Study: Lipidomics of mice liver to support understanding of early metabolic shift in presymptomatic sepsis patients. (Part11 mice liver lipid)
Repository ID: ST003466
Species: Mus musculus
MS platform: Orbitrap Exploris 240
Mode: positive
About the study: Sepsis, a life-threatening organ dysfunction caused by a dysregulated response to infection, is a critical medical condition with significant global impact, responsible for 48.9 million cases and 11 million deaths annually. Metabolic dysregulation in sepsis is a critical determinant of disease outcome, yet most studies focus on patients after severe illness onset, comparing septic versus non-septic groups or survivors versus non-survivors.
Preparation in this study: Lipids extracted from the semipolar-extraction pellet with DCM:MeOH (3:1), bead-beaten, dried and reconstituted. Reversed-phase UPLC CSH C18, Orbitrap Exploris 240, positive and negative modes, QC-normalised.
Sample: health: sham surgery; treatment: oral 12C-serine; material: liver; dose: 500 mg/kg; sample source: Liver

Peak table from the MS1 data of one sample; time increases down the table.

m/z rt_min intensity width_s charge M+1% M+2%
505.086 4.11 5.9e5 4 1 47 37
597.137 4.11 5.7e5 4 - - -
707.169 4.11 5.6e5 4 1 58 48
723.143 4.11 5.1e5 5 1 64 66
312.326 4.11 5.1e5 4 1 24 -
744.261 4.11 3.4e5 6 - - -
577.126 4.11 3.3e5 4 1 51 34
814.558 4.11 3.0e5 7 1 42 -
686.187 4.11 2.2e5 5 - - -
489.055 4.11 1.9e5 4 - - -
730.245 4.12 2.2e6 5 1 69 49
685.184 4.12 3.1e5 4 - - -
707.209 4.12 2.4e5 6 1 37 -
778.916 4.12 1.9e5 17 3 97 -
503.107 4.14 4.8e5 5 - - -
299.062 4.14 4.5e5 4 1 15 -
617.152 4.14 4.1e5 5 1 57 35
372.102 4.14 2.8e5 5 - - -
504.108 4.14 2.7e5 4 - - -
720.874 4.14 2.5e5 3 - - -
623.235 4.14 2.1e5 5 - - -
701.192 4.14 2.0e5 6 - - -
633.150 4.14 1.9e5 11 1 63 -
202.078 4.15 1.4e6 6 1 13 -
638.271 4.15 6.0e5 5 1 45 39
656.226 4.15 4.8e5 7 1 68 40
598.153 4.15 3.0e5 3 1 56 41
594.158 4.15 2.2e5 5 - - -
503.887 4.16 1.3e6 4 2 73 -
203.086 4.16 3.2e5 5 - - -
593.158 4.16 3.1e5 5 - - -
1006.769 4.16 2.9e5 4 - - -
822.147 4.17 6.9e5 4 1 80 60
642.211 4.18 9.7e5 5 1 59 46
852.230 4.23 3.0e5 6 - - -
853.231 4.23 2.7e5 5 1 82 41
730.245 4.25 1.0e6 5 1 67 50
758.276 4.25 3.9e5 5 1 62 51
685.187 4.25 3.8e5 4 - - -
686.187 4.25 2.8e5 4 - - -
723.143 4.25 2.1e5 5 - - -
687.186 4.25 2.1e5 5 1 35 -
707.169 4.25 1.9e5 5 - - -
538.181 4.29 5.9e5 5 1 47 33
598.148 4.31 2.0e5 5 1 50 49
886.559 4.32 3.1e5 4 1 49 -
726.530 4.34 8.4e5 4 1 51 20
670.468 4.34 7.0e5 4 1 40 11
576.466 4.34 3.7e5 4 1 34 -
698.499 4.34 2.9e5 5 1 60 -
822.147 4.35 8.5e5 5 1 73 67
714.250 4.35 3.3e5 4 1 64 39
850.179 4.36 3.3e5 5 1 73 69
788.196 4.36 2.6e5 7 1 70 -
804.227 4.37 9.9e5 7 1 71 59
818.242 4.37 4.9e5 7 1 79 56
814.559 4.37 2.4e5 9 1 54 -
783.110 4.39 1.2e6 7 1 76 63
727.143 4.39 5.5e5 7 1 67 48
503.887 4.39 4.7e5 5 2 64 -
852.231 4.39 2.8e5 5 1 80 75
731.246 4.40 5.3e5 7 1 69 31
767.135 4.40 3.2e5 5 1 71 54
667.176 4.41 8.7e5 7 1 57 47
788.543 4.41 4.0e5 5 1 45 -
707.169 4.41 2.0e5 9 1 70 -
758.276 4.42 3.0e5 7 1 67 48
445.120 4.44 1.5e6 5 1 39 21
355.070 4.44 3.6e5 5 1 27 22
221.084 4.44 2.9e5 4 - - -
580.228 4.45 9.0e5 5 1 55 33
972.163 4.45 3.6e5 9 1 87 92
239.095 4.45 2.8e5 5 - - -
535.170 4.45 2.4e5 5 1 56 39
573.126 4.45 1.9e5 5 1 48 35
422.399 4.48 5.5e5 5 1 26 -
843.600 4.49 6.2e5 5 1 55 20
857.614 4.49 4.3e5 4 1 54 19
620.492 4.49 3.9e5 5 1 36 -
829.584 4.52 2.2e6 5 1 49 18
828.566 4.52 2.2e5 3 - - -
852.554 4.53 3.7e5 6 1 47 -
751.619 4.54 8.9e5 5 1 50 15
376.313 4.54 8.5e5 5 2 55 -
823.605 4.54 2.5e5 5 1 69 -
640.195 4.55 1.6e6 5 1 64 45
299.062 4.55 5.1e5 4 1 27 14
297.082 4.55 4.5e5 4 1 19 -
654.210 4.55 3.7e5 3 1 55 -
613.112 4.55 2.2e5 5 - - -
633.093 4.55 2.0e5 4 1 43 49
202.078 4.56 1.3e6 5 1 10 -
778.538 4.56 6.5e5 6 1 54 -
203.086 4.56 3.1e5 5 - - -
856.305 4.57 2.0e5 5 - - -
554.442 4.58 1.4e6 5 1 34 -
658.439 4.58 3.3e5 4 1 42 -
282.905 4.58 3.1e5 55 - - -
585.349 4.59 1.9e5 4 1 50 -
743.175 4.62 2.2e5 6 1 76 60
806.243 4.63 2.7e5 7 1 78 58
900.559 4.67 3.0e5 4 - - -
580.228 4.70 7.8e5 4 - - -
581.229 4.70 4.9e5 2 - - -
429.089 4.74 2.2e6 5 - - -
359.028 4.74 2.1e6 5 - - -
503.107 4.74 2.0e6 3 - - -
389.112 4.74 1.8e6 5 - - -
817.259 4.75 1.9e6 5 - - -
223.064 4.75 1.6e6 5 - - -
225.043 4.75 1.5e6 5 - - -
519.139 4.75 1.5e6 5 - - -
224.128 4.75 1.1e6 146 - - -
822.278 4.76 2.4e6 4 - - -
268.978 4.76 1.4e6 5 - - -
297.082 4.76 1.4e6 6 - - -
804.313 4.76 1.3e6 7 - - -
285.009 4.76 1.3e6 5 - - -
227.449 4.76 1.3e6 6 - - -
793.246 4.77 1.3e6 7 - - -
698.498 4.80 1.1e6 4 - - -
704.213 4.80 6.5e5 12 - - -
612.163 4.80 4.4e5 14 - - -
876.559 4.83 3.9e5 3 - - -
557.152 4.83 2.9e5 3 - - -
914.194 4.83 2.0e5 4 - - -
838.559 4.84 1.5e6 7 1 51 -
573.126 4.84 4.4e5 4 1 46 39
580.228 4.84 4.0e5 3 1 51 32
447.117 4.84 3.2e5 5 - - -
821.533 4.84 2.5e5 4 - - -
220.935 4.84 2.0e5 27 - - -
751.619 4.85 7.8e5 5 1 48 -
376.313 4.85 6.1e5 5 2 44 -
446.121 4.85 5.0e5 5 - - -
843.516 4.85 2.6e5 4 - - -
818.590 4.85 2.2e5 12 - - -
798.565 4.85 2.2e5 5 - - -
608.464 4.89 2.0e5 5 - - -
818.239 4.90 3.7e5 5 - - -
819.238 4.90 3.4e5 5 - - -
783.109 4.91 1.5e6 5 1 61 60
745.154 4.91 1.2e6 5 1 72 63
842.590 4.91 2.4e5 6 1 44 -
804.226 4.92 7.4e5 5 1 77 59
788.196 4.92 3.0e5 5 1 74 -
795.209 4.94 2.2e5 5 - - -
864.231 4.94 2.1e5 13 - - -
836.199 4.95 1.4e6 5 1 75 69
801.160 4.95 2.1e5 7 1 63 52
645.476 4.97 3.4e5 6 2 86 -
728.523 4.98 2.3e5 7 1 50 -
519.139 4.99 9.1e5 5 1 49 29
503.108 4.99 4.6e5 5 1 47 33
624.255 4.99 2.6e5 5 1 49 37
716.521 5.00 2.4e5 7 1 39 -
878.569 5.02 2.0e6 6 1 58 16
786.507 5.03 8.0e5 5 1 48 15
826.536 5.05 2.0e5 7 1 43 -
854.569 5.08 2.0e5 7 1 53 20
429.373 5.09 3.7e5 5 1 42 12
566.212 5.09 3.3e5 5 1 49 33
469.365 5.09 3.2e5 5 - - -
972.164 5.09 2.5e5 8 1 91 86
590.481 5.11 2.7e5 6 1 39 -
535.170 5.16 7.1e5 6 1 50 33
552.197 5.16 4.2e5 6 1 45 34
754.538 5.17 1.8e6 10 1 49 13
788.544 5.18 5.5e5 6 1 48 -
926.249 5.18 4.0e5 5 1 87 83
900.559 5.18 3.7e5 5 1 51 27
802.535 5.24 6.4e5 6 1 49 -
714.214 5.24 5.6e5 5 1 55 48
707.112 5.24 2.4e5 5 - - -
738.304 5.24 2.0e5 5 - - -
669.155 5.25 1.1e6 5 1 65 57
708.113 5.25 1.9e5 5 - - -
783.109 5.28 2.6e6 5 1 69 59
767.135 5.28 2.1e6 5 1 70 61
818.241 5.28 1.2e6 5 1 72 66
746.154 5.28 3.8e5 5 1 72 42
745.153 5.28 3.0e5 6 - - -
703.214 5.29 5.8e5 20 - - -
789.196 5.29 3.6e5 5 - - -
788.196 5.29 3.6e5 5 - - -
776.195 5.29 2.9e5 4 1 74 -
730.245 5.29 2.8e5 10 1 68 -
673.167 5.29 2.0e5 5 - - -
634.507 5.30 2.2e5 5 1 44 -
462.147 5.31 8.6e5 8 1 39 19
445.120 5.31 4.5e5 11 - - -
701.559 5.32 3.7e5 6 1 59 -
612.200 5.33 9.8e5 7 1 62 38
790.558 5.33 5.2e5 6 1 48 -
808.512 5.34 2.5e6 6 1 45 14
830.494 5.34 2.7e5 6 1 60 -
705.212 5.34 2.3e5 18 - - -
826.535 5.35 1.1e6 7 1 52 18
877.554 5.35 3.5e5 6 - - -
888.506 5.35 2.5e5 9 1 54 -
836.523 5.35 2.3e5 5 - - -
792.555 5.36 2.8e5 7 1 64 -
762.507 5.37 1.1e6 6 1 49 15
628.195 5.38 2.4e5 43 - - -
446.121 5.38 2.2e5 10 - - -
299.062 5.38 1.9e5 5 - - -
968.260 5.40 3.7e5 6 1 96 83
954.242 5.40 2.4e5 6 1 66 98
593.157 5.41 2.4e6 5 1 54 39
912.197 5.41 2.0e6 6 1 83 69
355.070 5.41 6.1e5 6 1 22 19
691.172 5.41 4.2e5 5 1 62 57
684.454 5.41 3.7e5 5 - - -
804.266 5.41 3.6e5 7 1 68 58
926.249 5.41 2.7e5 7 - - -
711.269 5.41 2.2e5 6 - - -
202.078 5.42 2.0e6 12 1 10 -
940.229 5.42 8.6e5 6 1 77 70
712.292 5.42 6.4e5 5 1 63 48
704.522 5.42 5.3e5 10 1 43 -
726.305 5.42 4.4e5 5 1 70 45
203.086 5.42 4.4e5 12 - - -
697.253 5.42 3.3e5 5 - - -
577.127 5.42 2.8e5 5 1 41 -
685.457 5.42 2.7e5 5 - - -
611.365 5.42 2.5e5 5 1 50 -
716.229 5.44 9.2e5 5 1 67 59
834.528 5.45 2.4e5 9 1 64 -
744.261 5.46 2.1e5 25 - - -
880.584 5.48 3.6e5 7 1 58 20
837.621 5.50 2.3e5 7 1 57 -
859.533 5.52 1.1e6 6 1 49 12
881.515 5.52 8.5e5 6 1 57 15
599.504 5.52 8.4e5 6 1 41 8
897.481 5.52 4.7e5 6 1 51 21
736.492 5.52 2.4e5 7 1 46 -
965.467 5.52 2.3e5 6 - - -
903.498 5.52 2.1e5 6 - - -
818.242 5.53 1.1e6 5 1 74 64
767.136 5.53 8.9e5 5 1 76 57
832.295 5.53 2.4e5 18 1 82 -
804.226 5.54 1.3e6 5 1 71 62
783.110 5.54 8.4e5 6 1 72 66
517.903 5.54 5.3e5 6 2 73 -
745.154 5.54 5.0e5 5 1 67 48
738.507 5.60 1.0e6 7 1 45 13
788.269 5.61 3.4e5 5 1 64 59
926.250 5.61 2.3e5 8 - - -
768.555 5.63 6.3e5 9 1 49 19
954.243 5.64 4.8e5 7 - - -
933.126 5.64 3.3e5 6 1 83 75
940.229 5.65 1.6e6 7 1 89 77
612.200 5.65 1.6e6 7 1 57 41
956.244 5.65 4.1e5 5 1 55 -
917.147 5.65 2.7e5 4 1 75 68
640.232 5.65 2.3e5 7 - - -
641.232 5.65 1.9e5 5 - - -
915.196 5.66 1.2e6 6 - - -
968.260 5.66 9.3e5 7 1 92 98
300.145 5.66 4.6e5 77 - - -
917.198 5.66 2.3e5 5 - - -
774.563 5.67 3.4e5 6 1 38 -
920.541 5.67 3.0e5 9 1 61 -
726.530 5.67 2.9e5 6 - - -
877.160 5.67 2.8e5 5 1 62 67
868.525 5.68 1.3e6 7 1 65 32
907.532 5.68 8.1e5 7 1 59 20
698.500 5.68 7.3e5 5 1 46 -
754.563 5.68 5.0e5 3 1 71 -
915.526 5.68 3.0e5 6 - - -
434.762 5.68 2.5e5 8 - - -
986.532 5.68 2.4e5 7 1 58 43
888.623 5.68 2.0e5 7 1 88 -
704.778 5.68 2.0e5 12 - - -
784.516 5.69 2.4e6 7 1 47 12
885.550 5.69 1.2e6 6 1 62 22
625.520 5.69 8.0e5 7 1 52 -
923.497 5.69 6.2e5 5 1 40 -
835.533 5.69 5.0e5 7 1 61 -
982.508 5.69 3.0e5 7 - - -
928.588 5.69 2.5e5 3 - - -
203.086 5.70 5.8e5 9 - - -
575.503 5.70 4.3e5 5 1 45 -
731.201 5.70 2.9e5 6 - - -
512.415 5.70 2.6e5 12 - - -
932.497 5.70 2.5e5 6 - - -
806.495 5.70 2.3e5 7 - - -
227.449 5.70 1.9e5 9 - - -
299.062 5.70 1.9e5 8 - - -
812.523 5.71 1.3e6 6 1 61 19
818.510 5.71 8.5e5 5 1 49 29
742.537 5.71 4.7e5 6 1 52 -
719.289 5.71 2.4e5 8 - - -
937.524 5.71 2.2e5 8 - - -
236.168 5.71 2.1e5 12 - - -
752.521 5.72 1.0e6 6 1 54 -
371.240 5.72 5.5e5 10 - - -
733.548 5.72 5.1e5 7 - - -
857.515 5.72 3.3e5 4 1 68 -
800.456 5.72 2.4e5 7 - - -
822.462 5.72 2.1e5 7 - - -
864.231 5.73 9.4e5 6 1 66 56
714.214 5.73 8.7e5 8 1 67 63
222.113 5.73 2.4e5 18 - - -
716.523 5.73 1.9e5 9 - - -
878.246 5.74 3.1e5 5 1 79 42
801.162 5.74 3.0e5 5 - - -
864.508 5.74 2.7e5 7 1 74 -
827.540 5.74 2.5e5 7 2 63 -
702.509 5.74 2.3e5 3 - - -
836.199 5.76 2.7e6 5 1 70 67
670.157 5.76 2.2e5 8 - - -
826.536 5.77 2.5e5 9 - - -
669.156 5.78 2.2e5 9 - - -
728.229 5.78 2.0e5 8 1 72 -
968.260 5.81 1.7e6 7 1 92 82
954.244 5.81 7.1e5 7 1 80 77
917.146 5.81 4.1e5 5 1 69 64
878.160 5.81 2.1e5 6 1 59 45
810.528 5.82 5.1e5 9 1 45 -
933.126 5.82 4.9e5 7 1 76 68
689.559 5.83 5.9e5 7 1 51 -
940.228 5.84 2.7e6 6 1 84 74
654.247 5.84 2.6e6 5 1 58 41
640.231 5.84 2.3e5 4 1 38 35
445.120 5.86 4.9e5 6 1 48 25
668.263 5.86 3.0e5 5 1 60 -
371.101 5.87 1.4e6 6 1 36 18
647.144 5.87 2.2e5 6 1 45 -
355.070 5.87 2.1e5 14 - - -
861.550 5.88 3.7e5 7 1 54 -
883.531 5.88 3.2e5 8 1 52 -
832.294 5.88 1.9e5 6 - - -
878.575 5.89 1.4e6 7 1 54 18
899.497 5.89 2.0e5 7 1 51 -
601.519 5.90 3.4e5 7 1 41 -
517.902 5.90 2.0e5 7 2 72 -
814.535 5.92 2.7e5 7 - - -
745.154 5.94 2.7e5 5 - - -
820.240 5.94 2.5e5 7 1 64 -
840.507 5.95 7.3e5 7 1 56 19
818.239 5.95 5.1e5 6 - - -
746.153 5.95 2.5e5 5 - - -
830.481 5.95 1.9e5 3 - - -
790.212 5.96 2.6e6 6 1 66 59
804.226 5.96 8.8e5 6 1 76 59
783.110 5.96 8.7e5 6 1 69 61
594.159 5.96 6.2e5 5 - - -
908.494 5.96 3.9e5 10 1 48 -
767.135 5.96 3.6e5 6 1 55 56
836.494 5.96 2.5e5 5 - - -
747.151 5.96 2.4e5 5 1 38 -
779.037 5.96 2.0e5 5 - - -
794.510 5.98 1.2e6 10 1 49 -
670.241 5.98 4.2e5 9 - - -
397.754 5.98 3.0e5 9 - - -
876.503 5.98 2.5e5 9 1 45 -
733.799 5.98 1.9e5 5 - - -
593.157 5.99 9.8e5 6 - - -
595.156 5.99 4.9e5 5 1 31 -
819.243 5.99 3.4e5 7 - - -
991.734 5.99 2.5e5 7 - - -
438.379 5.99 2.2e5 73 - - -
242.121 6.00 2.3e5 39 - - -
804.046 6.01 2.1e5 3 - - -
972.163 6.01 2.1e5 5 - - -
940.511 6.01 2.0e5 7 1 61 -
962.531 6.04 6.6e5 6 - - -
865.623 6.04 2.3e5 4 - - -
344.228 6.04 2.0e5 8 - - -
890.521 6.05 9.7e5 8 - - -
371.240 6.05 4.9e5 13 - - -
912.514 6.05 4.3e5 3 - - -
886.511 6.05 4.2e5 4 - - -
826.044 6.05 3.9e5 4 2 84 -
487.741 6.05 3.2e5 3 - - -
201.645 6.05 3.1e5 5 - - -
832.487 6.05 2.3e5 4 - - -
802.536 6.06 2.1e6 5 1 69 -
896.540 6.06 8.5e5 5 1 62 -
810.504 6.06 7.2e5 5 1 46 -
829.053 6.06 6.0e5 3 - - -
818.512 6.06 4.7e5 4 - - -
801.036 6.06 3.1e5 4 - - -
864.515 6.06 2.2e5 10 - - -
685.187 6.07 2.7e6 5 - - -
686.186 6.07 2.3e6 6 1 71 37
595.136 6.07 1.7e6 5 1 54 55
723.142 6.07 7.8e5 5 - - -
730.245 6.07 6.6e5 5 - - -
990.527 6.07 5.4e5 6 - - -
731.245 6.07 5.0e5 5 - - -
958.509 6.07 4.6e5 4 - - -
864.622 6.07 4.0e5 5 - - -
760.489 6.11 7.3e5 8 - - -
356.070 6.12 8.4e5 7 - - -
851.337 6.13 2.2e6 7 - - -
891.277 6.13 1.6e6 7 - - -
445.120 6.13 1.1e6 7 - - -
371.101 6.14 1.6e6 6 - - -
